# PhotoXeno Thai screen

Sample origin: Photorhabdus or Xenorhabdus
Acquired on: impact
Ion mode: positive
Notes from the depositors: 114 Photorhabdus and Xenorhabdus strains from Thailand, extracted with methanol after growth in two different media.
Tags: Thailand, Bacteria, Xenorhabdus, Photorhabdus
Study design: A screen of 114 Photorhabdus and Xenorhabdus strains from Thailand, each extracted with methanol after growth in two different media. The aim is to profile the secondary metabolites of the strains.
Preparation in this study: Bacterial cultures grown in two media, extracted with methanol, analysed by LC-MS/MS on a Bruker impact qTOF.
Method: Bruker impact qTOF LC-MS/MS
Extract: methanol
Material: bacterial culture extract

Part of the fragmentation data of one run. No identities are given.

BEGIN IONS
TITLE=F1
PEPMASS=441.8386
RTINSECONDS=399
129.102 17
130.085 3
147.112 5
257.196 6
275.208 5
324.290 5
403.302 3
432.836 14
433.337 8
441.841 100
END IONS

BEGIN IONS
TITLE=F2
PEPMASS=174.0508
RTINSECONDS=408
104.047 46
116.048 20
117.058 23
118.064 41
128.049 73
129.050 20
130.064 31
132.044 96
144.044 100
159.069 36
END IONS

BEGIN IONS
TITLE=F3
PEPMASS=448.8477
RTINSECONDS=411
129.102 21
130.085 3
147.112 5
257.197 8
275.207 5
338.304 4
403.302 4
439.844 15
440.345 8
448.849 100
END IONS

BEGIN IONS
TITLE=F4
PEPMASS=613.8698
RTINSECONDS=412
187.108 100
258.145 57
329.183 76
371.228 21
428.251 20
442.850 18
448.849 47
449.351 30
484.312 20
613.871 62
END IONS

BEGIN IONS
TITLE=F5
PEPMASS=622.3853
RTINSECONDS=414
116.069 100
129.102 30
187.107 28
213.122 55
273.158 22
441.841 54
442.850 45
448.852 46
449.348 35
561.939 33
END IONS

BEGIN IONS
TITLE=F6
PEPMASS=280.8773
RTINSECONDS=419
95.085 8
115.086 12
129.102 45
192.092 12
203.084 7
205.101 19
220.088 100
221.091 18
235.112 19
257.198 18
END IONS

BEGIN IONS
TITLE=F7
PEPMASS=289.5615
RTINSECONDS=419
95.084 18
101.106 10
109.100 7
129.102 100
144.044 5
147.114 5
222.160 7
240.170 5
257.197 31
275.208 8
END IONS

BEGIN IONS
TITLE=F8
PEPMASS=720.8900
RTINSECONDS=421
129.102 100
157.097 68
215.139 30
243.134 66
270.181 24
681.621 29
681.872 46
682.123 36
682.373 24
720.894 85
END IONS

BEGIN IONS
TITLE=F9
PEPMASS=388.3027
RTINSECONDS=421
129.101 12
257.198 3
294.893 4
374.290 3
376.780 3
382.302 12
382.967 3
385.292 24
385.794 10
388.306 100
END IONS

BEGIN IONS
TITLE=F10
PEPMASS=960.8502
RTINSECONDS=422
129.101 43
157.097 26
243.134 56
270.181 53
371.229 21
399.223 100
484.310 17
512.308 49
513.308 21
960.849 92
END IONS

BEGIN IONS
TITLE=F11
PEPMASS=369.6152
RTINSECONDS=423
95.084 23
115.085 22
129.102 100
147.113 39
243.179 20
257.196 45
290.221 17
362.276 35
364.286 37
366.289 25
END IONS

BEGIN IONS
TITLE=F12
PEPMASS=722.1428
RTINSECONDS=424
129.101 100
147.112 10
157.097 31
183.149 30
211.144 12
215.139 45
243.134 68
270.182 12
356.217 10
399.223 12
END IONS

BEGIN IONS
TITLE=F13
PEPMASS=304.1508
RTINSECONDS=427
95.084 13
115.054 16
128.061 10
129.069 100
129.101 28
130.072 9
132.079 4
133.064 30
157.065 9
174.092 5
END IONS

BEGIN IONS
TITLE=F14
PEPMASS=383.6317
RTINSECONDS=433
95.084 12
115.085 13
129.102 52
257.197 13
285.112 13
290.221 17
369.773 23
377.963 32
378.285 100
378.786 36
END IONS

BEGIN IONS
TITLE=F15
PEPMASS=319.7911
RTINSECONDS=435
115.053 5
129.069 100
129.101 4
130.072 11
133.064 24
157.065 35
175.075 34
192.102 18
304.154 80
305.158 14
END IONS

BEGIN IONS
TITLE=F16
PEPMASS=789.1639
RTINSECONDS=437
144.065 29
189.087 100
214.118 22
217.082 100
243.134 44
256.093 23
331.125 43
402.197 23
430.193 57
789.169 91
END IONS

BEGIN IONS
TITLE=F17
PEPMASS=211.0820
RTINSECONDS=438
98.058 8
115.053 32
140.048 17
142.065 8
167.060 28
168.067 16
169.076 100
170.079 16
193.075 82
194.078 8
END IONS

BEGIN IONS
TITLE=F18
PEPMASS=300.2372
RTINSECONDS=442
129.102 18
144.080 11
172.075 11
174.091 5
201.102 12
240.138 21
257.164 100
258.168 19
294.237 6
300.240 9
END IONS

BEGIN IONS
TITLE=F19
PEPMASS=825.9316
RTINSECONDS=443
102.054 20
120.080 46
235.108 29
263.103 56
410.198 23
577.261 28
790.088 28
790.422 35
790.755 25
825.935 100
END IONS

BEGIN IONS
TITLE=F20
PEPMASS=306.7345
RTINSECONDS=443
129.102 13
144.080 100
145.084 12
172.075 40
197.083 19
198.090 27
201.102 21
240.138 32
257.165 45
258.168 13
END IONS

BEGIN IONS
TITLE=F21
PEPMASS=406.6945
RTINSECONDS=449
129.101 7
130.064 11
189.160 25
327.152 10
328.143 7
350.156 27
350.657 10
384.685 9
397.692 10
406.697 100
END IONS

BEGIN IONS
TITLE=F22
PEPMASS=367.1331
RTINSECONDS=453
115.087 3
123.116 2
129.101 18
154.085 3
195.063 50
196.065 2
257.199 5
281.100 66
282.103 8
367.136 100
END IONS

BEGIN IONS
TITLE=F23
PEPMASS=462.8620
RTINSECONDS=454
122.079 7
129.101 35
249.091 7
257.197 9
324.291 7
385.292 7
446.309 8
453.860 12
454.358 9
462.865 100
END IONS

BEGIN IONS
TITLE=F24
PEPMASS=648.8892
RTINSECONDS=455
129.101 15
187.107 31
211.109 19
300.191 35
328.187 100
329.183 73
428.251 19
441.270 79
442.274 16
554.352 20
END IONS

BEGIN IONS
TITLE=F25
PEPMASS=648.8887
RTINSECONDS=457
187.107 30
211.108 16
300.191 34
328.186 100
329.183 84
428.249 16
441.270 71
442.274 20
554.354 21
642.382 18
END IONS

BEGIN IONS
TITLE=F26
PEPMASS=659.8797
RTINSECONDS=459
187.108 100
225.123 42
243.134 38
314.206 40
328.186 75
329.183 96
342.202 85
351.164 36
455.287 51
659.881 89
END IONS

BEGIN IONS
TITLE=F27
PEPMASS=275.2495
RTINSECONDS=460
107.084 33
129.102 100
130.086 30
144.082 38
181.097 54
194.990 36
197.129 40
220.088 32
222.123 35
257.194 29
END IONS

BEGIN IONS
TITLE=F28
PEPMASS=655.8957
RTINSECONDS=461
187.107 39
225.124 45
243.133 30
314.207 28
329.182 66
342.202 100
428.250 16
455.286 51
568.370 16
642.380 14
END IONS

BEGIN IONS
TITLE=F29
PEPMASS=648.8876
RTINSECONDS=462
129.101 18
187.108 36
211.107 18
300.192 42
328.186 100
329.183 94
428.250 19
441.270 62
554.354 22
642.381 20
END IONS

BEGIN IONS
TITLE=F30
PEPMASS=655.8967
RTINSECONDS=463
187.108 28
225.123 44
243.134 40
314.208 29
329.182 67
342.202 100
343.206 18
428.251 15
455.287 57
568.370 18
END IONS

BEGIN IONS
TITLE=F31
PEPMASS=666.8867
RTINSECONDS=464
116.069 20
154.086 21
187.107 91
225.123 92
243.134 35
314.207 26
329.182 36
342.202 100
455.282 29
666.884 25
END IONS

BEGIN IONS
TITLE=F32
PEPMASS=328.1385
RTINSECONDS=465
95.084 35
97.063 26
129.101 100
130.065 15
144.043 24
152.947 18
215.107 15
238.109 31
268.122 23
298.131 38
END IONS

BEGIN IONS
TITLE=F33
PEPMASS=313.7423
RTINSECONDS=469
118.064 27
129.101 25
130.064 100
132.080 32
146.059 49
159.092 83
170.060 24
188.070 76
258.181 22
275.208 29
END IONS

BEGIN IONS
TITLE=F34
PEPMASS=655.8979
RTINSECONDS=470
129.100 8
181.072 9
187.106 7
225.123 7
314.210 8
329.182 13
339.131 100
340.135 18
342.203 23
455.284 8
END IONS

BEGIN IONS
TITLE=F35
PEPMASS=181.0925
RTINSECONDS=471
95.059 23
96.043 27
101.001 24
110.045 18
123.054 52
138.078 25
151.049 67
153.066 100
165.066 20
166.073 79
END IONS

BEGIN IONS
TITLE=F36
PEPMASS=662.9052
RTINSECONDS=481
168.102 22
187.108 80
239.139 81
253.156 21
257.150 31
298.177 21
328.222 27
329.183 100
356.218 90
370.233 24
END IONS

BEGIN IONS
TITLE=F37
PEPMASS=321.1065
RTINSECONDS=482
95.085 42
109.098 18
116.967 19
129.102 100
134.916 17
134.977 31
152.947 45
162.974 46
205.132 19
257.197 23
END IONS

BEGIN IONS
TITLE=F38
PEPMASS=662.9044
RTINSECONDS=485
187.107 50
253.154 89
271.165 54
329.181 86
330.184 32
342.238 35
370.234 100
483.317 60
484.323 31
662.909 30
END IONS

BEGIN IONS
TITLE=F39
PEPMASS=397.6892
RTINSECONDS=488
129.102 10
130.064 100
181.029 15
275.111 10
318.147 17
321.113 9
327.151 10
341.151 30
388.689 10
397.691 39
END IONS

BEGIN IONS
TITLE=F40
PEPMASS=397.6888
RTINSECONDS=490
130.065 11
275.111 3
284.116 4
318.148 8
321.110 6
327.151 4
341.150 26
341.651 15
388.689 4
397.692 100
END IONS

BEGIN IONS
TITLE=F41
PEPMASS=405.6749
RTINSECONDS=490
130.065 100
131.069 8
170.061 9
248.080 10
304.121 16
326.132 23
327.137 7
338.058 14
359.660 9
365.081 9
END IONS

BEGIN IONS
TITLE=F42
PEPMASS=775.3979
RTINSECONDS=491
120.080 26
169.133 42
197.128 26
218.117 27
301.155 38
314.207 65
319.166 26
552.240 32
665.326 100
734.383 25
END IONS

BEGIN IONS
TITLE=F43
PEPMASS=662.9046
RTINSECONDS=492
129.101 25
187.108 42
328.223 35
329.182 79
356.218 100
428.250 22
469.301 62
470.304 21
582.384 20
642.382 22
END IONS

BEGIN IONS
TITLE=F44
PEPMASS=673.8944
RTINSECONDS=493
129.102 87
187.108 100
200.128 34
239.140 77
328.223 51
329.181 42
351.163 45
356.218 94
469.302 45
673.894 39
END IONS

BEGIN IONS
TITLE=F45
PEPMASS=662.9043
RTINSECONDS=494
129.101 19
187.108 36
239.139 20
328.223 36
329.182 81
356.218 100
428.251 25
469.301 66
582.385 25
642.381 20
END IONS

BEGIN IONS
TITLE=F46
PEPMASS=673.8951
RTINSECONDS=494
187.108 78
239.140 27
328.223 32
329.182 31
351.164 31
356.218 72
357.221 21
469.301 38
574.338 25
673.896 100
END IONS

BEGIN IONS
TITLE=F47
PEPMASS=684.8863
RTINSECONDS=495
129.101 3
329.182 4
356.217 4
659.868 3
672.873 3
681.881 73
682.383 48
682.884 30
683.386 6
684.890 100
END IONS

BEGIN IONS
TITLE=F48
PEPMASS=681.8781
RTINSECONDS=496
187.108 6
253.153 4
329.185 5
370.234 4
483.321 3
659.870 3
660.360 3
672.873 3
674.894 3
681.881 100
END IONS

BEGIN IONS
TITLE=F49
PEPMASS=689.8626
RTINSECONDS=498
129.101 44
172.132 32
182.118 34
187.108 47
253.155 40
666.876 34
669.889 31
685.390 100
685.890 71
686.391 32
END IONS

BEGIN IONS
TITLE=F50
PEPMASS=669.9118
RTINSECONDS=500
187.107 44
253.155 62
271.165 39
329.182 86
342.239 32
370.234 100
371.236 21
428.250 18
483.317 63
596.401 20
END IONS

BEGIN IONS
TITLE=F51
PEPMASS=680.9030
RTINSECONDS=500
187.108 84
253.155 77
271.166 46
329.181 36
342.238 28
351.164 29
370.234 97
371.235 21
483.317 47
680.904 100
END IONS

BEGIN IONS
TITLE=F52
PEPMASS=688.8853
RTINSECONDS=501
253.154 3
329.184 2
370.234 3
667.373 2
669.878 3
681.894 2
684.890 5
685.400 2
685.894 2
688.889 100
END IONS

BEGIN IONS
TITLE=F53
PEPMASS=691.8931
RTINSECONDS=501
253.155 4
271.166 2
329.182 2
370.234 3
666.876 3
674.858 3
688.890 78
689.391 62
689.891 30
691.897 100
END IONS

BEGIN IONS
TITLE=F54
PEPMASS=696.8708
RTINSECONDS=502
182.117 24
187.106 22
253.155 47
271.165 17
370.234 28
633.839 21
692.400 100
692.900 73
693.392 17
696.876 54
END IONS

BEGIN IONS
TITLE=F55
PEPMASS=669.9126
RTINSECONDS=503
187.108 45
253.155 57
271.165 38
329.182 100
342.239 24
370.233 98
384.249 36
428.252 20
483.318 60
596.401 27
END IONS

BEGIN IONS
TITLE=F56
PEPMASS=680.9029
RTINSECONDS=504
187.108 73
253.154 60
267.170 27
271.165 36
329.181 35
351.165 29
370.234 76
384.249 27
483.316 46
680.904 100
END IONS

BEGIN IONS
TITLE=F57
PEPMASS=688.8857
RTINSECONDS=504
116.069 9
129.102 10
187.109 8
196.133 8
329.184 9
667.365 9
684.894 12
685.390 13
685.889 15
688.890 100
END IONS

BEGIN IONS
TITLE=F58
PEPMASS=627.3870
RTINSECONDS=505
116.070 45
129.102 76
143.081 78
197.129 65
258.144 72
287.211 66
315.207 48
328.223 41
356.218 100
357.219 43
END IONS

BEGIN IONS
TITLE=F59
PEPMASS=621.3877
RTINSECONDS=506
129.102 67
161.093 32
196.134 35
232.129 100
253.155 55
298.177 42
331.198 52
342.238 40
370.234 75
483.317 42
END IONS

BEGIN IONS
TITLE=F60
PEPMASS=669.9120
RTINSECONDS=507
129.101 23
187.108 36
253.155 21
329.182 88
342.239 36
370.233 100
371.237 25
428.251 26
483.317 73
596.401 24
END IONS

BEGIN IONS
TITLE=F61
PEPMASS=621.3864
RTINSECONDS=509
129.102 27
214.144 21
232.129 100
253.155 34
271.165 18
331.197 38
342.238 42
370.234 99
483.318 62
545.330 22
END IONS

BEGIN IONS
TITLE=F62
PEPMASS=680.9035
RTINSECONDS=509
129.102 25
187.107 85
214.144 31
253.155 26
329.182 50
342.238 33
351.164 27
370.233 87
483.317 49
680.904 100
END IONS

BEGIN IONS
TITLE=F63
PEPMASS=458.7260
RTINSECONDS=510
129.102 34
336.657 36
345.666 13
359.658 34
386.192 26
386.694 22
409.194 100
409.696 32
410.198 17
458.728 53
END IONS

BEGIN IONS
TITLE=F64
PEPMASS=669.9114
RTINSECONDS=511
129.101 22
187.108 34
329.182 87
342.238 34
370.233 100
371.237 24
428.250 24
483.317 75
596.400 23
642.380 22
END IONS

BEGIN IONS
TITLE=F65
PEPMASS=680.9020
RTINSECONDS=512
187.108 82
214.145 27
253.155 37
329.182 50
342.239 37
351.164 33
370.234 84
483.317 62
574.338 27
680.904 100
END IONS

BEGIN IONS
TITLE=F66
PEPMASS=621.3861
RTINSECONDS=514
129.102 26
214.143 22
232.129 100
253.155 27
331.198 22
342.239 37
370.233 83
371.237 17
483.317 57
545.329 22
END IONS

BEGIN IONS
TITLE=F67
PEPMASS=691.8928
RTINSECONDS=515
187.107 24
267.170 26
285.181 15
384.250 33
687.912 26
688.414 24
688.890 82
689.393 49
689.892 29
691.898 100
END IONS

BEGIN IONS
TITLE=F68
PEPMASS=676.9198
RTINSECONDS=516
187.108 34
267.170 59
285.181 39
329.182 79
356.254 24
384.249 100
385.252 19
428.250 20
497.333 60
610.416 21
END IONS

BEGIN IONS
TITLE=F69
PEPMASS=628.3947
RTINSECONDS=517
161.092 19
232.129 94
267.170 69
285.181 42
331.197 23
356.254 31
384.249 100
385.252 22
497.332 54
498.335 16
END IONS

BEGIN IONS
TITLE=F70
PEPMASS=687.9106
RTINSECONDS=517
187.108 75
267.170 92
285.181 40
329.182 37
351.164 32
356.254 31
384.249 100
497.333 46
581.348 25
687.913 95
END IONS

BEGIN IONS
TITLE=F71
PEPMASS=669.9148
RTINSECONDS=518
129.101 30
187.108 41
329.182 85
342.238 37
370.233 100
428.251 21
483.317 78
484.320 24
596.402 24
642.381 29
END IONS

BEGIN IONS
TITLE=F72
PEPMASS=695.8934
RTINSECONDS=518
267.172 2
384.249 2
673.880 2
674.386 2
676.890 2
686.891 2
687.388 2
691.898 3
692.400 3
695.897 100
END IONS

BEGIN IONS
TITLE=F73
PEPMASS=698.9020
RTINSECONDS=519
267.170 3
384.252 2
673.885 2
674.388 3
676.891 2
681.363 3
695.897 84
696.398 64
696.900 32
698.905 100
END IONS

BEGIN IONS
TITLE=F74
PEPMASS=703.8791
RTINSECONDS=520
187.108 9
267.170 19
285.182 12
384.250 12
681.368 11
698.905 8
699.409 79
699.908 78
700.411 23
703.882 100
END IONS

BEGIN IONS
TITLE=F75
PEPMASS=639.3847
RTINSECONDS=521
129.103 73
143.081 56
196.133 60
253.156 56
258.145 100
259.148 47
298.176 49
342.238 47
370.231 75
371.238 55
END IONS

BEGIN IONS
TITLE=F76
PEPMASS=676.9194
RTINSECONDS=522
187.107 32
267.170 62
285.181 37
329.182 70
356.254 28
384.250 100
428.251 19
497.333 63
610.417 20
642.380 19
END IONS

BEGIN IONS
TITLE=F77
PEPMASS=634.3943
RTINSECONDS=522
129.101 39
143.080 24
258.145 98
342.239 41
357.213 28
370.233 100
371.235 25
483.319 68
571.345 29
596.403 26
END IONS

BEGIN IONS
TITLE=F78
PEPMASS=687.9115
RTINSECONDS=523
187.107 77
267.170 40
281.187 69
299.195 34
329.181 68
384.249 100
398.264 59
497.335 40
511.347 35
687.912 80
END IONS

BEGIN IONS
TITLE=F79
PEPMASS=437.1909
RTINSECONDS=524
95.083 29
97.099 22
120.081 21
129.101 71
130.084 23
143.117 53
154.085 36
169.133 20
299.282 22
437.192 100
END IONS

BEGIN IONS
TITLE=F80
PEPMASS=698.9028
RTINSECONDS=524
129.101 6
201.125 8
281.186 9
299.196 7
325.664 6
677.390 6
695.895 55
696.399 38
696.898 17
698.905 100
END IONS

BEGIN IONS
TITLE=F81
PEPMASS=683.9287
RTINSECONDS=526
187.108 44
281.186 82
299.197 52
329.182 100
370.233 28
398.265 96
399.268 27
511.349 54
577.361 20
624.431 18
END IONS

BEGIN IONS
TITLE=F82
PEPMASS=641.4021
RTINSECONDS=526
258.144 89
267.170 79
285.181 40
356.255 24
357.213 35
384.250 100
385.253 19
497.332 61
637.549 54
638.553 29
END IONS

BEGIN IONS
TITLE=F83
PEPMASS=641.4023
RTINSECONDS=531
258.145 83
267.171 66
285.181 34
356.256 30
384.248 100
385.252 36
497.333 70
637.548 42
638.556 31
641.403 24
END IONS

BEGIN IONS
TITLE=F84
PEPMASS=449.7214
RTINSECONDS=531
327.652 9
336.655 4
350.655 14
351.155 5
377.185 19
377.688 9
400.190 76
400.691 29
401.191 11
449.723 100
END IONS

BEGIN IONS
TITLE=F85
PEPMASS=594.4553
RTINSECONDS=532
101.106 26
107.085 13
129.102 100
216.096 14
243.181 70
360.140 13
385.668 13
449.721 18
450.223 21
594.460 62
END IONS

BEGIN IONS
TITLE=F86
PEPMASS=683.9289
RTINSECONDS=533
201.123 38
267.170 69
285.181 38
343.198 68
356.254 24
384.249 100
385.252 22
442.266 21
497.333 53
610.417 20
END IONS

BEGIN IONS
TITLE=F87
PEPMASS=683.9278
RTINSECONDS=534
201.123 37
267.170 53
285.181 40
343.198 65
356.254 29
384.249 100
385.251 19
442.267 18
497.333 61
610.417 23
END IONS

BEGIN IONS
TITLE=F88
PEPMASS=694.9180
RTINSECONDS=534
201.123 86
267.171 55
285.181 34
343.196 33
356.256 25
365.181 22
384.249 69
497.333 33
588.354 31
694.918 100
END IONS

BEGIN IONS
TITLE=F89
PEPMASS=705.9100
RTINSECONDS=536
214.168 10
297.151 17
400.193 20
577.324 17
671.881 10
680.894 12
702.906 99
703.407 81
703.909 28
705.914 100
END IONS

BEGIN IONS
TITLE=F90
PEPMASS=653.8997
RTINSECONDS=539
129.101 26
172.133 19
200.128 29
239.139 29
328.223 35
329.182 16
356.218 100
357.222 16
469.302 40
554.343 27
END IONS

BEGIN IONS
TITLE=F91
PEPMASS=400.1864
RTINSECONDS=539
257.099 2
301.119 2
320.657 4
327.651 5
336.653 4
350.654 8
351.160 3
351.658 2
393.194 6
400.189 100
END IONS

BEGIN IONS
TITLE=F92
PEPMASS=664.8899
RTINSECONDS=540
129.101 26
172.133 17
200.129 27
239.138 28
328.225 26
356.218 60
469.302 19
565.331 25
565.835 18
664.892 100
END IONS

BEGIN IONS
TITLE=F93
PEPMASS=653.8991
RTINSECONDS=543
119.085 33
129.101 38
200.128 39
239.138 43
328.223 39
329.182 31
356.218 100
370.234 29
469.302 56
554.344 31
END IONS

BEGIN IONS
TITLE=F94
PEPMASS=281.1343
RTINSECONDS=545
107.085 21
135.080 17
191.085 58
192.093 88
202.078 23
203.084 26
204.092 20
205.102 13
220.089 100
221.091 13
END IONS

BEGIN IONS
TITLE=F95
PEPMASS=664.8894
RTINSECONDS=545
95.085 28
119.085 59
129.102 37
182.115 46
238.251 61
256.263 100
328.223 35
356.217 35
370.233 30
437.194 75
END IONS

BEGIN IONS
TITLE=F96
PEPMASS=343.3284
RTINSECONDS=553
109.100 12
111.116 12
114.091 12
134.956 27
184.166 9
187.004 11
212.236 100
213.240 26
230.248 62
343.331 12
END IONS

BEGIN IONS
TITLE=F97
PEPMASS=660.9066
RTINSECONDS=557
129.101 23
214.143 27
253.154 45
271.165 23
329.181 18
342.238 41
370.233 100
371.236 22
483.317 48
554.342 22
END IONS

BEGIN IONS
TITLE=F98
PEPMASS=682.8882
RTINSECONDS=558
253.154 2
342.238 2
370.233 2
660.881 2
671.900 3
679.884 63
680.385 44
680.887 21
681.388 5
682.892 100
END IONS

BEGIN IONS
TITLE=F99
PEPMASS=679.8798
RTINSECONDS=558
129.101 2
253.155 2
370.233 2
565.332 2
629.363 2
660.881 2
670.876 2
671.901 3
672.897 2
679.883 100
END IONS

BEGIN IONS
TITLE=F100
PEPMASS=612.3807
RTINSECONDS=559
129.102 34
186.148 35
214.145 56
253.155 41
271.164 24
324.225 24
335.125 43
342.240 61
370.233 100
483.315 45
END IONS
